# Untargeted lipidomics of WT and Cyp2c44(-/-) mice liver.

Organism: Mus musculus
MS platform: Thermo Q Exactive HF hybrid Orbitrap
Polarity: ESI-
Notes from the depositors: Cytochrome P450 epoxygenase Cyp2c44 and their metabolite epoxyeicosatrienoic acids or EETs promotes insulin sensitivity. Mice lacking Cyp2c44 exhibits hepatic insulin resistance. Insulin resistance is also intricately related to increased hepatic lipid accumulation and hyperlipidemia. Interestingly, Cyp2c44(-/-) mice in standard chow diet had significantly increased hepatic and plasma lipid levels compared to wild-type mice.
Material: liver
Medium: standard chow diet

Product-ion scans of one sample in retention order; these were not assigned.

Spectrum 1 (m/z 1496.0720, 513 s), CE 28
{"peakList": {"140.012": 7, "196.038": 4, "205.196": 2, "255.233": 63, "256.237": 17, "259.243": 8, "260.245": 2, "303.234": 85, "304.237": 28, "452.280": 5, "453.283": 2, "738.509": 100, "739.512": 97, "740.514": 6}}

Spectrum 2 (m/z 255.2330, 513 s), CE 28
{"peakList": {"101.945": 4, "255.233": 100}}

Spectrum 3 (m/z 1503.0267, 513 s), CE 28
{"peakList": {"140.012": 11, "196.038": 10, "255.233": 100, "256.236": 17, "283.243": 12, "300.967": 11, "303.234": 73, "304.238": 11, "327.234": 22, "738.509": 79, "739.513": 57, "762.509": 90, "763.512": 86, "764.523": 20}}

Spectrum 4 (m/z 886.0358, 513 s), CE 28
{"peakList": {"78.959": 33, "96.970": 9, "152.996": 27, "223.002": 15, "241.012": 71, "259.022": 6, "259.244": 7, "283.265": 100, "284.268": 16, "297.039": 8, "303.234": 57, "304.237": 11, "419.257": 12, "581.307": 9}}

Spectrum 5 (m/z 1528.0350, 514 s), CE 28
{"peakList": {"140.012": 7, "196.039": 6, "255.233": 50, "281.249": 36, "283.243": 13, "303.234": 36, "327.234": 21, "452.277": 5, "738.508": 16, "762.509": 100, "763.510": 29, "764.524": 81, "765.528": 8, "788.523": 25}}

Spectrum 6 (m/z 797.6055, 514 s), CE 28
{"peakList": {"78.959": 2, "168.043": 3, "224.071": 2, "241.218": 35, "242.221": 2, "288.293": 100, "289.296": 6, "300.946": 2, "466.294": 2, "737.585": 37, "738.589": 6, "797.608": 7}}

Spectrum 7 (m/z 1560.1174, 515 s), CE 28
{"peakList": {"255.234": 22, "269.249": 22, "279.233": 39, "281.248": 42, "300.969": 27, "303.234": 66, "327.232": 12, "742.543": 21, "763.510": 14, "764.524": 100, "765.524": 14, "776.525": 57, "802.557": 13, "1560.097": 10}}

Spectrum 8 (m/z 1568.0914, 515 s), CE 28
{"peakList": {"110.969": 5, "152.566": 5, "152.996": 31, "279.235": 6, "283.265": 86, "284.268": 7, "300.954": 20, "303.234": 15, "419.259": 12, "437.268": 7, "723.506": 6, "773.532": 8, "810.531": 100, "811.534": 11}}

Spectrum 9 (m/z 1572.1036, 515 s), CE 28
{"peakList": {"140.012": 7, "196.038": 5, "205.196": 2, "255.233": 60, "256.237": 14, "259.243": 9, "279.233": 15, "281.249": 7, "303.234": 77, "304.237": 22, "452.278": 5, "738.509": 100, "739.512": 81, "740.522": 14}}

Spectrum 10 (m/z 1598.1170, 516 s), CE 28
{"peakList": {"140.012": 4, "196.038": 3, "255.233": 7, "259.243": 4, "281.249": 34, "283.266": 8, "301.218": 6, "303.234": 42, "329.250": 3, "762.509": 4, "763.513": 6, "764.524": 100, "765.528": 9, "1598.121": 5}}

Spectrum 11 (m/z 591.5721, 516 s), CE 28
{"peakList": {"147.889": 1, "147.903": 1, "300.946": 1, "591.572": 100}}

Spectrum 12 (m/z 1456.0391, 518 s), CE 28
{"peakList": {"140.012": 5, "196.038": 3, "255.233": 19, "256.237": 4, "279.233": 100, "280.237": 26, "281.249": 21, "282.253": 7, "300.975": 2, "714.509": 29, "715.512": 25, "740.524": 34, "741.528": 32}}

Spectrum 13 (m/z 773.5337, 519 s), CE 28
{"peakList": {"78.959": 15, "140.013": 7, "152.996": 11, "196.038": 7, "279.233": 100, "280.237": 6, "283.267": 36, "285.259": 7, "300.976": 12, "327.234": 15, "329.249": 52, "331.265": 9, "462.299": 10, "773.535": 61}}

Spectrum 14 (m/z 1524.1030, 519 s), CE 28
{"peakList": {"140.012": 3, "196.038": 3, "255.233": 37, "279.233": 100, "280.237": 3, "452.278": 3, "714.509": 72, "715.512": 5, "740.525": 2, "1524.102": 5}}

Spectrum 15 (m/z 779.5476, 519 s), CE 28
{"peakList": {"78.959": 6, "140.012": 4, "255.233": 100, "256.236": 57, "269.249": 14, "270.252": 7, "295.266": 6, "296.268": 7, "303.234": 13, "304.238": 7, "329.249": 12, "330.252": 9, "719.544": 46, "779.549": 32}}

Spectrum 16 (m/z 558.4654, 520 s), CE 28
{"peakList": {"64.887": 47, "217.259": 100, "317.709": 54, "475.276": 57}}

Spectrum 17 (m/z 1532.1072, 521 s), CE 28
{"peakList": {"140.012": 3, "196.039": 4, "239.237": 2, "259.243": 7, "300.968": 3, "303.234": 67, "304.238": 3, "418.273": 5, "436.284": 13, "722.514": 100, "723.517": 9, "1532.110": 5}}

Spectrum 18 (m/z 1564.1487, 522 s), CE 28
{"peakList": {"168.043": 3, "224.069": 2, "255.233": 39, "281.249": 100, "282.252": 4, "480.310": 3, "744.556": 47, "745.562": 5, "804.577": 44, "805.580": 5}}

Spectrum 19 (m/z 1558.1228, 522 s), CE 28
{"peakList": {"140.012": 4, "196.037": 3, "217.259": 2, "259.242": 4, "285.259": 2, "303.197": 3, "303.234": 38, "329.249": 22, "436.286": 5, "462.301": 5, "722.512": 5, "748.529": 100, "749.537": 9, "1558.113": 4}}

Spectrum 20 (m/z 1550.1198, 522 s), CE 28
{"peakList": {"140.012": 7, "196.038": 5, "229.197": 3, "283.268": 57, "284.271": 14, "327.234": 28, "328.237": 9, "480.310": 6, "481.313": 2, "790.541": 100, "791.544": 96, "792.546": 6}}

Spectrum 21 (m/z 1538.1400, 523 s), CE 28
{"peakList": {"168.043": 4, "255.233": 100, "256.236": 4, "281.249": 64, "282.252": 3, "300.957": 3, "480.310": 4, "718.540": 25, "744.556": 26, "745.561": 3, "778.561": 23, "779.563": 3, "804.578": 26, "805.577": 3}}

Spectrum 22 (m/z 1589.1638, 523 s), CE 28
{"peakList": {"255.233": 52, "256.237": 10, "279.233": 8, "281.249": 100, "283.264": 12, "300.957": 8, "303.233": 10, "307.265": 11, "719.541": 8, "744.556": 25, "770.573": 25, "795.573": 11, "804.576": 24, "830.594": 26}}

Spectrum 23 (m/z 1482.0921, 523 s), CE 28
{"peakList": {"140.012": 4, "196.037": 7, "259.242": 10, "300.960": 11, "303.234": 100, "304.237": 27, "418.271": 9, "436.284": 19, "437.285": 7, "722.514": 98, "723.516": 96, "724.515": 6, "748.526": 6, "749.532": 7}}

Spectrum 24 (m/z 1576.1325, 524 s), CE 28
{"peakList": {"140.012": 5, "196.038": 4, "229.196": 2, "283.268": 41, "327.234": 21, "480.311": 5, "790.541": 100, "791.544": 11, "1576.139": 5}}

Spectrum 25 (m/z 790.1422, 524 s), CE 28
{"peakList": {"59.014": 5, "78.959": 8, "140.012": 14, "196.038": 10, "229.195": 5, "283.268": 100, "300.956": 3, "327.234": 59, "480.310": 7}}

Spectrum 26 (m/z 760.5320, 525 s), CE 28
{"peakList": {"78.959": 27, "94.133": 16, "196.039": 14, "212.769": 27, "212.794": 54, "283.244": 38, "300.945": 31, "300.982": 26, "312.888": 16, "327.233": 89, "450.298": 33, "760.523": 100}}

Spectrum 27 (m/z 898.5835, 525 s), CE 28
{"peakList": {"68.995": 44, "112.986": 100, "217.239": 2, "279.233": 4, "283.264": 7, "300.960": 3, "726.511": 2, "898.577": 6}}

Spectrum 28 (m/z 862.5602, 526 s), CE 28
{"peakList": {"78.959": 36, "152.996": 46, "241.012": 14, "281.249": 25, "283.266": 30, "300.949": 8, "300.990": 6, "311.297": 100, "312.298": 6, "327.235": 7, "447.287": 8, "775.533": 19, "802.573": 6, "862.565": 37}}

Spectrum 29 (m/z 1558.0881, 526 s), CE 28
{"peakList": {"140.012": 10, "196.038": 9, "283.266": 100, "284.270": 24, "303.234": 60, "304.237": 15, "327.233": 25, "328.238": 6, "480.308": 9, "766.540": 74, "767.543": 68, "790.540": 91, "791.543": 91, "792.553": 8}}

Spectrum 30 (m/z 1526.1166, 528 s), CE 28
{"peakList": {"140.012": 3, "196.038": 2, "259.243": 5, "283.265": 46, "284.267": 3, "300.952": 8, "300.995": 2, "303.234": 56, "304.236": 4, "480.312": 5, "766.540": 100, "767.545": 11, "1526.110": 5}}
